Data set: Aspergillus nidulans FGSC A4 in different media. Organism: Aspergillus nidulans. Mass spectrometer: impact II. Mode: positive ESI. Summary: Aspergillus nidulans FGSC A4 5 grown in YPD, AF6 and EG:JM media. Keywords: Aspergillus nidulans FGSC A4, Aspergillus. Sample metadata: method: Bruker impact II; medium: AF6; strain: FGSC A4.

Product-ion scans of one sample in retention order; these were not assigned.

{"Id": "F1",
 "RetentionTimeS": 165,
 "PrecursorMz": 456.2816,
 "masses": [133.0800, 155.0656, 155.1026, 175.0897, 211.1395, 213.0494, 228.9647, 235.0470, 242.0481, 242.9033, 258.0251, 259.0510, 261.1316, 269.9196, 291.1108, 302.0194, 304.9441, 322.9547, 346.0104, 347.1754, 382.8304, 411.2225],
 "heights": [76, 74, 68, 36, 45, 33, 31, 40, 45, 36, 60, 32, 47, 34, 46, 100, 53, 33, 49, 31, 38, 45]}

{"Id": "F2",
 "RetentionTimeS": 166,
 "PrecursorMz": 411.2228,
 "masses": [133.0802, 155.1010, 165.0515, 171.9176, 172.9716, 191.9255, 197.0039, 198.0294, 198.9874, 211.1393, 212.0469, 224.0459, 225.0390, 226.0539, 230.8680, 234.9241, 247.8669, 249.0844, 252.8608, 253.0839, 294.9742, 311.1617],
 "heights": [85, 68, 46, 49, 46, 49, 41, 100, 42, 87, 65, 48, 44, 51, 52, 47, 41, 44, 65, 62, 41, 55]}

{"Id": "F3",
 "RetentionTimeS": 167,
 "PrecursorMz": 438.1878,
 "masses": [130.0584, 141.9560, 149.0183, 169.9962, 181.9381, 188.0660, 196.0592, 202.0813, 205.0935, 212.0445, 225.0409, 226.0481, 227.0546, 229.9835, 240.0773, 243.0518, 244.0615, 254.9487, 256.2634, 319.1486, 385.1586, 435.2073],
 "heights": [12, 10, 16, 20, 10, 100, 18, 12, 98, 11, 10, 13, 11, 17, 11, 12, 17, 10, 13, 11, 12, 13]}

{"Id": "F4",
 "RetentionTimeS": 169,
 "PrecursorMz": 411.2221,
 "masses": [155.1020, 169.0149, 195.1174, 198.0017, 201.1172, 210.0760, 210.9874, 212.0470, 216.0613, 226.0491, 228.0938, 230.9052, 234.8979, 240.0807, 248.8555, 254.9477, 267.1022, 280.0169, 281.1201, 289.9164, 341.2353, 372.1739],
 "heights": [72, 52, 52, 48, 55, 48, 55, 100, 49, 62, 55, 64, 48, 50, 62, 77, 63, 51, 56, 57, 49, 54]}

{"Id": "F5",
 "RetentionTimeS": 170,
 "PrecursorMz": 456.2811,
 "masses": [133.0811, 155.0658, 155.1043, 157.9590, 210.0503, 211.1411, 225.0416, 226.0498, 241.0462, 243.1218, 244.9064, 246.9749, 258.9998, 261.1269, 263.0691, 302.8132, 309.1454, 311.1655, 323.1658, 346.0121, 367.1973, 411.2240],
 "heights": [100, 68, 66, 42, 42, 83, 47, 62, 55, 53, 54, 60, 43, 50, 41, 67, 45, 52, 59, 69, 52, 65]}

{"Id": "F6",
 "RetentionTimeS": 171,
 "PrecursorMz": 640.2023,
 "masses": [119.0281, 127.0888, 133.0449, 171.1516, 178.9956, 183.0160, 185.1682, 213.1986, 217.1912, 243.0170, 269.2637, 285.0399, 309.2975, 311.3123, 313.2880, 329.3209, 330.3245, 339.0580, 468.1131, 507.3152, 552.1871, 640.2034],
 "heights": [79, 39, 54, 37, 35, 48, 31, 30, 28, 30, 28, 31, 65, 91, 39, 100, 60, 37, 29, 39, 30, 48]}

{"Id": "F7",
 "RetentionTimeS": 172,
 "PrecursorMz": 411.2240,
 "masses": [142.0427, 155.9824, 181.9613, 184.0135, 188.9754, 195.9274, 196.0578, 201.9513, 212.0457, 217.8806, 221.1217, 223.1037, 228.2269, 237.0204, 239.1015, 243.0111, 243.0637, 260.8288, 269.0799, 287.9200, 296.9984, 337.1791],
 "heights": [51, 71, 53, 74, 52, 52, 67, 53, 100, 53, 70, 52, 58, 60, 56, 70, 66, 65, 73, 58, 64, 53]}

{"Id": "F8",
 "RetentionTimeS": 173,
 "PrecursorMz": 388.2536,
 "masses": [133.0806, 149.0179, 153.0155, 171.0903, 178.0801, 186.9124, 206.0771, 214.0359, 226.0435, 227.0739, 233.9792, 234.9871, 250.9493, 271.9888, 307.1301, 307.8309, 309.2412, 311.1667, 314.9665, 327.0824, 327.1580, 327.2061],
 "heights": [32, 100, 8, 6, 7, 7, 23, 6, 6, 6, 8, 8, 9, 6, 10, 6, 12, 10, 6, 6, 7, 7]}

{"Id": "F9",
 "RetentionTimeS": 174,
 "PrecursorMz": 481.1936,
 "masses": [174.0888, 178.9971, 201.9492, 205.0949, 206.0983, 211.1416, 223.0595, 226.0495, 228.2275, 239.0772, 243.0760, 251.9471, 251.9959, 258.1061, 283.0715, 284.1001, 285.0845, 295.1903, 302.1136, 310.1570, 344.1235, 348.8586],
 "heights": [30, 27, 34, 78, 25, 71, 28, 29, 26, 29, 31, 55, 26, 31, 53, 54, 49, 42, 100, 58, 27, 36]}

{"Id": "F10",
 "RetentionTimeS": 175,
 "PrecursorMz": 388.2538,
 "masses": [133.0809, 134.0843, 149.0188, 150.0220, 173.1109, 177.1088, 206.0821, 207.0823, 212.0329, 215.9681, 227.0599, 231.9906, 233.9814, 244.8772, 248.8555, 258.0749, 266.8638, 272.9646, 286.1163, 307.8632, 309.1460, 311.1656],
 "heights": [100, 16, 81, 9, 9, 37, 13, 17, 10, 11, 9, 9, 12, 10, 11, 9, 14, 12, 10, 12, 10, 20]}

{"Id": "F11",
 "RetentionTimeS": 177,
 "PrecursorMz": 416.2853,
 "masses": [133.0816, 177.1074, 195.9182, 198.0918, 201.8595, 211.8444, 224.9436, 233.9777, 237.0533, 239.0695, 246.8935, 254.8516, 254.9312, 256.2615, 257.9541, 266.8582, 289.7812, 290.9604, 335.1672, 337.1835, 339.1962, 375.2152],
 "heights": [100, 50, 22, 22, 22, 18, 20, 28, 21, 26, 28, 23, 22, 19, 21, 19, 20, 19, 30, 37, 29, 21]}

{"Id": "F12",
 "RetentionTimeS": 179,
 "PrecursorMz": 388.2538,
 "masses": [131.0639, 131.0792, 133.0803, 134.0855, 149.0187, 167.0284, 175.0927, 177.1076, 178.1116, 190.0799, 198.9644, 199.9102, 202.8696, 216.9747, 233.9776, 234.9838, 239.1472, 250.8653, 251.9461, 254.8629, 267.0745, 311.1663],
 "heights": [4, 3, 100, 7, 27, 4, 4, 33, 10, 3, 3, 3, 3, 4, 5, 3, 8, 3, 3, 3, 3, 4]}

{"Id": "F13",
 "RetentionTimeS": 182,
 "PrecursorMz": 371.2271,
 "masses": [113.9597, 129.0487, 132.0963, 133.0803, 142.1152, 149.9671, 155.9832, 158.0043, 159.9748, 160.9869, 170.9667, 174.9646, 176.9984, 208.8455, 234.8822, 238.8402, 239.9371, 246.0620, 250.0033, 253.0348, 257.9348, 325.2005],
 "heights": [20, 25, 21, 100, 21, 22, 21, 22, 21, 21, 27, 21, 22, 27, 35, 22, 37, 28, 20, 21, 26, 26]}

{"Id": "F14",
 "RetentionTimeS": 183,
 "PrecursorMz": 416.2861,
 "masses": [149.0193, 177.1050, 184.0129, 193.1162, 196.9308, 198.9227, 203.9465, 203.9916, 205.0129, 226.0682, 230.0724, 231.8894, 232.9277, 242.0087, 243.9669, 252.0829, 256.2592, 260.0978, 263.0045, 271.1518, 274.8635, 316.9769],
 "heights": [100, 48, 32, 43, 56, 32, 67, 36, 44, 33, 33, 35, 56, 33, 39, 52, 41, 33, 32, 40, 35, 33]}

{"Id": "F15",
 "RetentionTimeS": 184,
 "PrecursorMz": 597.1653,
 "masses": [211.1384, 273.9032, 281.0546, 288.9841, 312.0592, 365.1041, 384.9146, 386.8680, 395.1135, 445.8956, 463.9084, 467.3991, 471.8840, 482.9205, 489.8393, 502.4540, 505.7512, 523.8502, 537.5627, 554.7616, 555.7914, 597.1642],
 "heights": [15, 17, 26, 15, 16, 29, 19, 23, 17, 15, 14, 17, 18, 15, 15, 17, 17, 15, 16, 14, 15, 100]}

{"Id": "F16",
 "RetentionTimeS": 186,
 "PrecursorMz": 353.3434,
 "masses": [127.0877, 144.0780, 158.9698, 161.1025, 166.9803, 169.9646, 171.9242, 183.0108, 188.0636, 197.1684, 211.1400, 217.8550, 219.9707, 222.0030, 227.1971, 236.8422, 267.0760, 279.2457, 281.2612, 297.0029, 307.1618, 318.8567],
 "heights": [88, 43, 70, 43, 43, 46, 58, 45, 47, 46, 56, 50, 47, 54, 100, 70, 45, 49, 43, 50, 43, 43]}

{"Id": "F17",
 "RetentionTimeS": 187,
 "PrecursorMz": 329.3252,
 "masses": [174.9883, 176.9850, 183.0972, 189.0857, 213.9240, 215.1362, 223.0590, 230.9545, 239.2318, 246.8618, 248.8597, 270.2777, 272.8767, 285.2759, 286.2812, 291.0873, 297.2592, 309.2296, 310.1016, 326.2922, 327.1689, 329.3239],
 "heights": [50, 74, 54, 71, 44, 44, 48, 39, 64, 45, 48, 69, 60, 100, 82, 45, 41, 42, 40, 59, 45, 86]}

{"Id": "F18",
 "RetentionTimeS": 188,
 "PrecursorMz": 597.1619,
 "masses": [118.0855, 131.0770, 211.1403, 223.0234, 227.0085, 235.1037, 264.0193, 272.8769, 273.0092, 289.8458, 316.9845, 338.0063, 365.1019, 369.8217, 381.9906, 382.8547, 385.2027, 399.9771, 445.0910, 460.9167, 464.7339, 473.1331],
 "heights": [47, 34, 100, 33, 41, 36, 40, 36, 34, 38, 37, 35, 86, 36, 46, 38, 37, 36, 48, 38, 36, 40]}

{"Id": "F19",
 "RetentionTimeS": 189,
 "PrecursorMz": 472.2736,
 "masses": [169.0607, 173.0764, 183.9784, 185.1581, 212.0193, 220.9497, 228.1297, 244.9396, 245.9441, 258.0487, 258.8876, 260.9932, 268.0823, 282.9016, 303.1181, 310.1603, 343.9136, 347.1762, 350.1982, 350.9139, 379.0928, 424.4480],
 "heights": [34, 51, 35, 37, 41, 36, 36, 100, 55, 38, 36, 58, 46, 37, 36, 42, 34, 43, 38, 37, 34, 45]}

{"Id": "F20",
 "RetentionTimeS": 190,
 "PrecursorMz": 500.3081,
 "masses": [191.9659, 205.9425, 244.0608, 264.0157, 274.0002, 283.9053, 284.9112, 285.9054, 286.9073, 288.9074, 301.9140, 302.9198, 336.0653, 364.8487, 364.9633, 381.8733, 382.8734, 399.9027, 399.9498, 404.8391, 455.2484, 500.3075],
 "heights": [16, 28, 17, 26, 16, 55, 100, 27, 18, 20, 16, 15, 16, 31, 20, 36, 21, 18, 18, 19, 56, 42]}

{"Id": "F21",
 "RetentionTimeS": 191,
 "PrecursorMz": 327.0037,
 "masses": [174.9899, 183.0970, 185.1615, 186.9172, 208.9397, 215.1350, 237.1054, 246.8600, 255.2456, 272.8747, 279.0912, 280.0941, 282.2751, 285.2771, 286.2848, 289.1526, 303.2858, 307.2158, 310.1265, 311.3098, 313.2738, 325.2917],
 "heights": [19, 29, 15, 18, 16, 21, 18, 15, 15, 19, 100, 30, 19, 90, 17, 14, 15, 18, 17, 17, 19, 88]}

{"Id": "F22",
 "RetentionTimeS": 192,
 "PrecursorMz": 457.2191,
 "masses": [128.1013, 155.9821, 165.0497, 182.0779, 184.0126, 207.0285, 212.1263, 224.0867, 230.1348, 244.0660, 279.0904, 291.1682, 296.1658, 302.0204, 304.9386, 307.1628, 308.1086, 337.1761, 346.0092, 373.1759, 374.1795, 377.8438],
 "heights": [100, 28, 28, 42, 16, 21, 23, 26, 44, 18, 15, 41, 23, 27, 25, 16, 18, 90, 33, 62, 16, 15]}

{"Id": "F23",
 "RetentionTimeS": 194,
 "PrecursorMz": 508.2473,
 "masses": [213.1568, 215.9735, 216.1238, 228.1301, 233.9834, 256.2607, 282.2766, 292.9227, 313.1578, 318.1531, 327.1558, 332.9553, 332.9749, 346.1971, 366.8329, 369.0482, 388.2050, 415.2392, 440.9040, 462.1278, 465.1065, 506.5329],
 "heights": [22, 100, 11, 11, 17, 11, 13, 14, 11, 20, 15, 11, 14, 11, 12, 13, 24, 16, 11, 12, 13, 40]}

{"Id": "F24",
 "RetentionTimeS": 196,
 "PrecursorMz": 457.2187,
 "masses": [128.1018, 155.1009, 164.1014, 182.0774, 194.1136, 196.9861, 212.1224, 224.0874, 225.0919, 228.9655, 230.1357, 243.9306, 258.0268, 291.1679, 292.1716, 295.1654, 308.1133, 337.1744, 338.1802, 346.0094, 373.1752, 374.1791],
 "heights": [100, 9, 16, 36, 9, 9, 13, 34, 24, 10, 53, 12, 25, 19, 9, 22, 9, 62, 8, 10, 59, 21]}

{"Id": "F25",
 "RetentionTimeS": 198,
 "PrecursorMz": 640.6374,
 "masses": [149.0401, 311.3129, 312.3146, 329.3227, 330.3257, 371.3215, 387.3080, 405.3212, 432.9895, 454.8198, 497.9459, 507.3202, 508.3219, 508.3565, 508.8965, 509.3208, 511.7451, 605.4291, 606.4323, 607.4337, 622.2152, 640.6347],
 "heights": [4, 16, 4, 24, 6, 4, 4, 6, 4, 4, 4, 19, 4, 4, 4, 5, 5, 14, 13, 4, 5, 100]}

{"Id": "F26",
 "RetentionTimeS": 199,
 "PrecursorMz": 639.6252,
 "masses": [149.0408, 211.1399, 311.3109, 313.2933, 329.3231, 330.3264, 387.3127, 405.9564, 453.3239, 460.7933, 479.9193, 501.8646, 503.9806, 507.3192, 508.3168, 526.9022, 528.8870, 566.8141, 605.4259, 606.4307, 637.3511, 639.6320],
 "heights": [3, 3, 10, 2, 13, 2, 2, 2, 2, 2, 2, 2, 2, 9, 2, 2, 2, 2, 11, 5, 2, 100]}

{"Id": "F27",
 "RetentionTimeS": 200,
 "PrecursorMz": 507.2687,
 "masses": [174.9460, 186.1194, 192.9568, 194.1118, 202.9527, 210.1208, 214.1149, 215.9748, 228.1315, 229.1331, 238.1195, 244.0739, 253.0186, 256.2607, 268.2996, 288.9653, 291.9413, 292.9174, 294.1418, 295.1275, 306.0730, 330.1650],
 "heights": [26, 26, 50, 34, 40, 33, 76, 62, 100, 27, 25, 27, 27, 31, 88, 23, 24, 29, 29, 27, 23, 30]}

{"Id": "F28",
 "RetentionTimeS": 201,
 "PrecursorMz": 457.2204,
 "masses": [172.1291, 211.1411, 242.9717, 271.0979, 295.1255, 295.1620, 295.8437, 312.1526, 322.9518, 337.1759, 339.9795, 341.9719, 344.9229, 346.0090, 358.0605, 373.1801, 391.8206, 413.9641, 415.1978, 421.1998, 422.9612, 439.2104],
 "heights": [31, 24, 8, 8, 10, 14, 9, 11, 9, 100, 13, 14, 14, 43, 9, 8, 8, 9, 14, 17, 8, 11]}

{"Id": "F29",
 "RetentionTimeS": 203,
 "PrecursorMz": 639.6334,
 "masses": [194.1089, 211.1380, 311.3124, 329.3209, 371.0188, 371.3150, 387.3053, 483.8361, 498.8705, 501.9195, 505.8752, 507.3161, 507.8163, 508.3217, 509.3251, 544.8345, 586.7444, 602.2007, 605.4299, 606.4225, 607.4305, 639.6309],
 "heights": [2, 2, 13, 8, 2, 3, 1, 2, 2, 2, 2, 8, 2, 4, 2, 2, 2, 2, 12, 2, 6, 100]}

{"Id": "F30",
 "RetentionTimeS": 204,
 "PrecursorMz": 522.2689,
 "masses": [215.1314, 239.1348, 243.1292, 245.0925, 256.2601, 257.1456, 267.1324, 282.2771, 285.1432, 359.1818, 360.2027, 374.1653, 402.2235, 407.6690, 411.0257, 418.2637, 423.8802, 424.0391, 424.8894, 479.8807, 508.3274, 522.2728],
 "heights": [45, 60, 51, 71, 38, 83, 100, 59, 74, 38, 41, 38, 63, 37, 40, 35, 38, 35, 38, 40, 36, 40]}

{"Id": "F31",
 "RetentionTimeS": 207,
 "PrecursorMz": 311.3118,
 "masses": [137.9575, 147.0028, 155.1010, 159.0305, 175.0682, 185.9562, 196.9630, 197.9498, 208.8657, 214.9603, 222.0318, 226.0508, 249.8601, 250.9520, 252.9978, 254.8651, 254.9788, 256.2599, 274.1757, 279.2295, 287.9161, 297.2110],
 "heights": [25, 26, 29, 30, 37, 29, 29, 35, 22, 35, 29, 24, 25, 41, 23, 100, 24, 79, 25, 83, 25, 23]}

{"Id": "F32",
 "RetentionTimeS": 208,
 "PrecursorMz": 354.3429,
 "masses": [127.0870, 141.1044, 157.1356, 185.1677, 199.1829, 213.1993, 227.2149, 241.2313, 253.2330, 259.2435, 281.2648, 298.0064, 299.0114, 309.2961, 311.3112, 312.3129, 317.0266, 329.3225, 330.3241, 333.9828, 335.9798, 337.1743],
 "heights": [19, 16, 31, 21, 48, 21, 18, 49, 15, 18, 22, 19, 42, 49, 100, 29, 19, 100, 21, 29, 26, 13]}

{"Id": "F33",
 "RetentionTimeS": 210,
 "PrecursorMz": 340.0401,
 "masses": [155.1015, 172.1296, 194.1141, 211.1405, 247.2378, 255.8645, 279.0328, 279.2289, 282.2770, 283.2820, 296.2576, 298.0025, 299.0137, 300.0142, 301.0106, 301.0344, 317.0234, 319.0461, 323.2760, 325.2905, 326.2933, 327.2020],
 "heights": [51, 44, 12, 15, 23, 14, 14, 16, 52, 12, 22, 29, 99, 24, 42, 15, 98, 12, 19, 100, 30, 16]}

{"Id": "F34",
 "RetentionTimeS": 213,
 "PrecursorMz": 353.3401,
 "masses": [111.0550, 127.0881, 152.0099, 157.1388, 184.0915, 191.0664, 208.0370, 208.8762, 211.0106, 211.0272, 211.1432, 227.1976, 245.9625, 254.0113, 261.2295, 267.0747, 274.9604, 299.0127, 305.8809, 310.0118, 317.0233, 337.1732],
 "heights": [51, 67, 73, 63, 53, 53, 53, 85, 50, 57, 67, 100, 56, 53, 98, 64, 55, 100, 52, 53, 64, 56]}

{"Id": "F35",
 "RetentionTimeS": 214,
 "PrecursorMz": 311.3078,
 "masses": [172.1285, 194.1137, 195.9554, 198.9575, 200.0237, 209.0390, 211.1454, 212.9312, 213.9651, 215.9893, 226.0519, 244.0592, 252.9526, 254.8642, 256.2591, 259.2049, 270.2752, 277.2158, 279.2307, 286.9165, 293.1096, 293.1709],
 "heights": [64, 33, 39, 35, 31, 39, 41, 38, 59, 31, 34, 33, 33, 96, 100, 39, 33, 34, 55, 37, 45, 31]}

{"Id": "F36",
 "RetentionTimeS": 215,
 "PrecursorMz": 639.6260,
 "masses": [211.1397, 311.3101, 312.3143, 313.2939, 329.3237, 330.3257, 338.1878, 371.3149, 372.3143, 387.3114, 403.3412, 405.3212, 488.7859, 507.3167, 508.3194, 559.0607, 561.9016, 605.4281, 606.4337, 607.4310, 623.4404, 639.6324],
 "heights": [2, 7, 5, 2, 10, 2, 2, 2, 2, 2, 2, 4, 2, 10, 3, 2, 1, 11, 4, 4, 3, 100]}

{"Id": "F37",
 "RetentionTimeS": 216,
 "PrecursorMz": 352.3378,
 "masses": [127.0887, 157.1369, 171.1522, 185.1679, 199.1842, 203.1787, 213.1988, 217.1949, 227.2148, 231.2104, 241.2319, 245.2278, 269.2633, 309.2950, 311.3115, 312.3144, 313.3128, 329.3223, 330.3246, 331.3246, 347.3337, 352.3386],
 "heights": [4, 2, 4, 5, 5, 4, 5, 3, 5, 4, 5, 4, 3, 8, 100, 20, 4, 92, 23, 5, 2, 40]}

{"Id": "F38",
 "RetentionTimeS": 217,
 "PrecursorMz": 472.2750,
 "masses": [177.1079, 195.1191, 205.0124, 215.1351, 226.0593, 244.9386, 261.9635, 283.1718, 288.8656, 320.7783, 326.8632, 336.8695, 340.0987, 352.1857, 359.9382, 375.8131, 376.1416, 401.0305, 424.1284, 455.2527, 456.2551, 457.1410],
 "heights": [50, 54, 27, 27, 36, 29, 28, 27, 23, 24, 22, 22, 22, 29, 33, 22, 22, 24, 26, 100, 50, 66]}

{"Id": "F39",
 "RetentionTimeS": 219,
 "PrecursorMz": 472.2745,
 "masses": [151.0910, 215.9732, 217.1041, 229.1171, 246.9362, 283.1747, 289.8608, 338.1901, 355.8420, 358.8475, 359.0051, 367.1926, 374.1760, 411.2260, 415.9275, 430.2381, 437.0712, 455.2498, 456.2540, 457.2566, 459.2862, 472.2751],
 "heights": [4, 8, 4, 4, 4, 6, 4, 5, 4, 4, 4, 5, 4, 4, 4, 5, 4, 100, 23, 6, 8, 26]}

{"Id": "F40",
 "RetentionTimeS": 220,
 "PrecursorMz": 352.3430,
 "masses": [127.0878, 157.1354, 185.1676, 199.1839, 213.1993, 227.2160, 241.2316, 245.2268, 251.2698, 255.2479, 259.2420, 301.2901, 309.2953, 310.2984, 311.3112, 312.3143, 313.3157, 329.3222, 330.3252, 331.3221, 347.3328, 352.3390],
 "heights": [4, 5, 7, 4, 5, 5, 4, 3, 3, 4, 3, 4, 7, 3, 100, 24, 4, 91, 25, 4, 3, 39]}

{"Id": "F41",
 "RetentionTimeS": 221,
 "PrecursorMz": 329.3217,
 "masses": [174.9850, 175.1284, 183.0973, 189.0876, 201.9512, 215.1329, 219.9637, 225.1981, 227.1966, 244.8671, 246.8588, 247.8876, 248.8615, 251.1390, 255.2294, 265.1155, 282.2776, 285.2772, 288.9010, 294.1504, 297.0959, 329.3246],
 "heights": [20, 14, 51, 22, 19, 20, 15, 17, 17, 16, 43, 17, 16, 14, 18, 21, 35, 100, 22, 19, 15, 21]}

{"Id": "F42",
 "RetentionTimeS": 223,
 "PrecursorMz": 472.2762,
 "masses": [129.0484, 133.0807, 155.0643, 178.0827, 187.1439, 201.1175, 202.0967, 217.1047, 226.0630, 243.1194, 244.9365, 256.2597, 257.9444, 262.1360, 287.1500, 294.0290, 299.1873, 334.8107, 347.1739, 356.0206, 397.1068, 419.1010],
 "heights": [50, 54, 75, 51, 55, 68, 47, 100, 59, 52, 83, 60, 82, 66, 77, 54, 46, 47, 47, 46, 46, 45]}

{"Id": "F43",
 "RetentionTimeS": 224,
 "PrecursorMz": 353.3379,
 "masses": [127.0881, 127.9865, 155.1011, 157.1371, 164.9086, 183.9891, 186.0274, 190.8689, 198.0303, 202.0437, 211.1410, 217.8565, 221.2220, 227.1965, 229.9657, 231.8947, 237.9664, 238.8286, 256.2624, 267.0779, 271.2419, 272.0227],
 "heights": [76, 44, 40, 44, 55, 39, 38, 43, 48, 38, 46, 42, 42, 100, 37, 36, 39, 37, 37, 56, 52, 60]}

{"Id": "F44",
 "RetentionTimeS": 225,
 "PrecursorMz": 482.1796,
 "masses": [205.0918, 223.0577, 269.9579, 282.2780, 286.9883, 310.1569, 320.1231, 348.8603, 362.1329, 363.1350, 364.8526, 381.8779, 390.9695, 398.1345, 421.9057, 428.1464, 429.2191, 430.9174, 446.1604, 479.2402, 480.1514, 482.1806],
 "heights": [14, 11, 24, 13, 16, 11, 43, 25, 100, 29, 25, 10, 10, 11, 10, 12, 13, 10, 12, 13, 10, 11]}

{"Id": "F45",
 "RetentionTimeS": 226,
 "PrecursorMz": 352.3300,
 "masses": [127.0882, 157.1365, 171.1519, 185.1685, 199.1843, 213.2004, 217.1942, 227.2161, 231.2108, 241.2319, 245.2269, 259.2429, 281.2636, 287.2746, 309.2957, 310.2967, 311.3116, 312.3142, 313.3094, 329.3225, 330.3251, 331.3241],
 "heights": [4, 5, 4, 5, 4, 3, 3, 6, 3, 3, 4, 3, 2, 3, 8, 3, 100, 24, 6, 92, 27, 3]}

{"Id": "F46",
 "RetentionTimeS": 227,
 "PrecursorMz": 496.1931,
 "masses": [211.1426, 243.1320, 283.9032, 284.9123, 316.1255, 324.0191, 340.1262, 358.1389, 374.2294, 376.1495, 381.8742, 382.8830, 386.8308, 391.2390, 440.2367, 455.2497, 456.2493, 460.1778, 476.2002, 493.2085, 494.2750, 496.1961],
 "heights": [29, 33, 70, 100, 60, 27, 31, 34, 71, 89, 81, 24, 25, 23, 30, 96, 26, 32, 27, 32, 38, 44]}

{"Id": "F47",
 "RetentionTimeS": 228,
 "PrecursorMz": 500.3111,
 "masses": [211.1401, 243.0951, 243.1306, 258.1051, 260.1234, 260.1576, 284.9149, 338.1898, 371.1541, 372.1788, 381.8746, 386.8276, 449.1745, 450.7290, 455.2483, 461.2000, 463.0637, 482.8810, 483.2094, 485.2345, 487.2744, 500.3066],
 "heights": [7, 6, 11, 8, 5, 7, 10, 4, 14, 4, 9, 6, 5, 4, 37, 4, 4, 4, 4, 6, 4, 100]}

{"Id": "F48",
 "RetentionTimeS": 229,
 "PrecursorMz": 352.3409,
 "masses": [129.1043, 171.9630, 172.8564, 177.9376, 180.0981, 188.0662, 188.1438, 195.0164, 203.0762, 211.0546, 218.8875, 227.1967, 229.1930, 242.0544, 251.0085, 252.0671, 256.2589, 258.7950, 280.1331, 282.0384, 303.0233, 336.1982],
 "heights": [41, 33, 43, 29, 63, 31, 32, 33, 43, 37, 38, 100, 30, 31, 35, 31, 35, 40, 47, 39, 30, 35]}

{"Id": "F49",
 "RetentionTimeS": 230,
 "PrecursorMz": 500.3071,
 "masses": [132.9516, 133.0809, 155.0634, 177.1083, 203.9449, 212.0961, 240.0961, 242.1463, 243.0966, 256.2618, 261.1348, 283.9065, 285.0645, 287.1480, 287.9593, 293.0330, 305.1571, 329.0228, 354.1642, 354.8731, 455.2483, 500.3087],
 "heights": [48, 69, 70, 51, 50, 66, 100, 97, 78, 66, 79, 89, 47, 47, 68, 51, 65, 47, 89, 54, 56, 51]}

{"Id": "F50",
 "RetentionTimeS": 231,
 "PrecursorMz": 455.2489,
 "masses": [125.0546, 133.0820, 155.0653, 155.1028, 181.0456, 196.9556, 203.9930, 211.1402, 222.0414, 249.0864, 256.9966, 257.0770, 259.0473, 260.0211, 262.0243, 264.0511, 309.1076, 316.0059, 321.2238, 341.8257, 398.7777, 414.8376],
 "heights": [65, 90, 100, 66, 83, 53, 69, 98, 55, 53, 70, 83, 52, 53, 78, 59, 54, 58, 55, 55, 52, 62]}

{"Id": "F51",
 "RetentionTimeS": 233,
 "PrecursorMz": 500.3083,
 "masses": [131.0640, 133.0808, 155.0662, 173.0771, 199.0922, 217.1038, 239.1468, 242.1443, 243.1212, 257.1346, 257.9401, 261.1304, 285.9516, 287.1484, 288.1490, 305.1577, 317.8671, 349.1829, 374.2054, 422.9375, 455.2501, 474.2958],
 "heights": [19, 53, 42, 23, 22, 18, 15, 16, 30, 16, 15, 45, 26, 28, 19, 26, 14, 18, 16, 15, 100, 15]}

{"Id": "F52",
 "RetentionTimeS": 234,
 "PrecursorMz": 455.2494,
 "masses": [111.0372, 125.0548, 133.0804, 155.0659, 155.1026, 175.0915, 177.1080, 184.9796, 199.0244, 227.0585, 253.0728, 257.0783, 264.0254, 266.8414, 283.9173, 287.1475, 288.2030, 295.8366, 337.0895, 337.1836, 389.2492, 452.4826],
 "heights": [36, 47, 66, 100, 53, 52, 56, 30, 32, 31, 29, 38, 33, 28, 30, 35, 29, 28, 36, 34, 27, 43]}

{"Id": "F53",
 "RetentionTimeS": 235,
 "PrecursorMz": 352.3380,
 "masses": [141.1152, 157.1366, 160.1109, 172.8558, 198.0176, 198.9627, 210.0767, 211.1411, 216.9705, 220.9711, 224.0684, 226.0480, 226.8733, 227.1983, 231.8734, 235.9920, 249.8233, 262.0263, 277.8930, 280.1341, 285.8420, 326.1512],
 "heights": [45, 45, 41, 63, 36, 38, 55, 46, 49, 44, 40, 40, 41, 100, 41, 40, 43, 49, 52, 47, 41, 39]}

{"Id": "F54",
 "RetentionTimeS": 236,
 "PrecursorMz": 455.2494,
 "masses": [125.0528, 129.0485, 133.0804, 151.0914, 155.0657, 155.1024, 172.1288, 175.0910, 195.1185, 198.1107, 201.1221, 203.0476, 211.1390, 242.9970, 243.1198, 249.0916, 259.8794, 260.0256, 260.0576, 261.1315, 262.1319, 453.2104],
 "heights": [21, 20, 100, 34, 32, 22, 40, 31, 15, 16, 18, 20, 27, 19, 24, 17, 17, 14, 18, 23, 15, 34]}

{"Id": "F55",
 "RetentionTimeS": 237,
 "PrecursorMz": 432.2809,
 "masses": [131.0657, 133.0805, 134.0832, 137.1001, 173.1260, 175.0925, 177.1075, 178.1101, 198.1062, 209.1260, 219.1167, 221.1366, 222.1363, 239.1459, 239.8587, 244.0593, 250.0078, 277.9470, 283.1738, 284.1759, 310.1570, 311.1660],
 "heights": [5, 100, 6, 2, 2, 3, 51, 3, 2, 2, 2, 7, 3, 4, 2, 3, 2, 2, 2, 2, 2, 2]}

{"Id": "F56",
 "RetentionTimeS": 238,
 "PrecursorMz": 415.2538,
 "masses": [113.9721, 133.0800, 134.0840, 137.9952, 149.0184, 155.1017, 157.0070, 177.1093, 184.0690, 194.1113, 196.0912, 201.1187, 203.9489, 211.1395, 221.9655, 225.0396, 239.1571, 242.9466, 246.0058, 257.1183, 283.0692, 330.1638],
 "heights": [6, 100, 7, 9, 20, 7, 8, 9, 8, 10, 6, 6, 8, 9, 7, 22, 7, 7, 8, 7, 7, 6]}

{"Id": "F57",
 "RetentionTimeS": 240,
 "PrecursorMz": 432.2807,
 "masses": [131.0650, 133.0807, 134.0841, 175.0926, 177.1076, 178.1110, 179.1140, 195.1180, 221.1346, 239.1455, 262.0271, 283.1743, 327.1998, 371.2272, 415.2539],
 "heights": [5, 100, 6, 2, 48, 4, 1, 2, 5, 3, 1, 2, 2, 2, 4]}

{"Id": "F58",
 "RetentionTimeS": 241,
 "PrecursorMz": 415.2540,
 "masses": [131.0671, 133.0806, 148.1051, 155.0995, 187.1051, 196.9596, 199.1744, 222.0027, 222.9324, 225.0336, 226.9726, 229.0606, 239.0970, 244.9760, 248.0881, 255.0977, 265.8498, 271.0146, 272.8256, 328.1348, 337.2044, 352.1024],
 "heights": [15, 100, 13, 24, 18, 14, 12, 14, 12, 12, 16, 13, 13, 13, 16, 13, 13, 20, 13, 13, 13, 13]}

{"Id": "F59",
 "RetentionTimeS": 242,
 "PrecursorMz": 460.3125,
 "masses": [133.0811, 177.1080, 195.1211, 197.0439, 204.0047, 205.0811, 215.1349, 245.0621, 249.8706, 257.8903, 260.0826, 264.0276, 267.8849, 282.8732, 287.8997, 320.8268, 359.8261, 372.1103, 377.1627, 377.8138, 413.6541, 415.2539],
 "heights": [100, 58, 28, 18, 20, 18, 21, 18, 18, 27, 20, 20, 20, 18, 19, 22, 19, 18, 19, 19, 19, 26]}

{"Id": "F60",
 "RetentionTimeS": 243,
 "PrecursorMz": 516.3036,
 "masses": [129.0480, 133.0805, 155.0649, 171.1083, 172.1279, 173.0764, 177.1084, 183.0294, 195.1168, 196.0592, 199.1415, 217.1048, 225.0397, 243.9678, 244.0624, 254.0926, 258.0288, 282.0040, 302.0565, 338.1876, 346.0060, 499.2780],
 "heights": [25, 100, 36, 16, 16, 94, 74, 19, 14, 15, 16, 31, 24, 15, 20, 23, 21, 16, 15, 19, 16, 32]}

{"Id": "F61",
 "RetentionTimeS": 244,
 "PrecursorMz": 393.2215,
 "masses": [128.1020, 149.0176, 150.0233, 176.1007, 184.0124, 190.1206, 194.0773, 196.1313, 216.9758, 225.0375, 227.0303, 230.1362, 262.9774, 266.0848, 273.1784, 280.8871, 307.1336, 309.1510, 309.1795, 311.1617, 327.1656, 329.1806],
 "heights": [20, 100, 14, 10, 9, 10, 10, 10, 10, 10, 11, 12, 10, 10, 14, 10, 28, 22, 10, 32, 11, 10]}

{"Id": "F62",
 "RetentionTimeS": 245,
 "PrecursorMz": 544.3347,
 "masses": [194.1109, 211.1391, 225.0403, 229.1524, 334.0150, 348.9720, 403.1685, 428.2511, 430.9361, 434.9257, 436.2170, 442.9547, 446.9414, 461.9787, 462.0808, 467.8644, 483.8610, 499.2758, 513.1846, 525.5823, 529.2074, 544.3340],
 "heights": [26, 17, 29, 19, 16, 18, 15, 15, 23, 15, 19, 19, 22, 16, 15, 16, 20, 43, 20, 19, 18, 100]}

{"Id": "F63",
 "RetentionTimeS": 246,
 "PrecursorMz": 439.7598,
 "masses": [188.1238, 198.0285, 224.9996, 225.0416, 226.0595, 240.0794, 244.0597, 254.0940, 266.1664, 283.1758, 310.1580, 311.1613, 322.1131, 324.0193, 338.1911, 340.0203, 357.1813, 385.8110, 397.1888, 405.2003, 421.8318, 438.2392],
 "heights": [17, 16, 14, 27, 46, 30, 30, 18, 18, 43, 100, 30, 16, 29, 22, 21, 42, 18, 29, 32, 16, 27]}
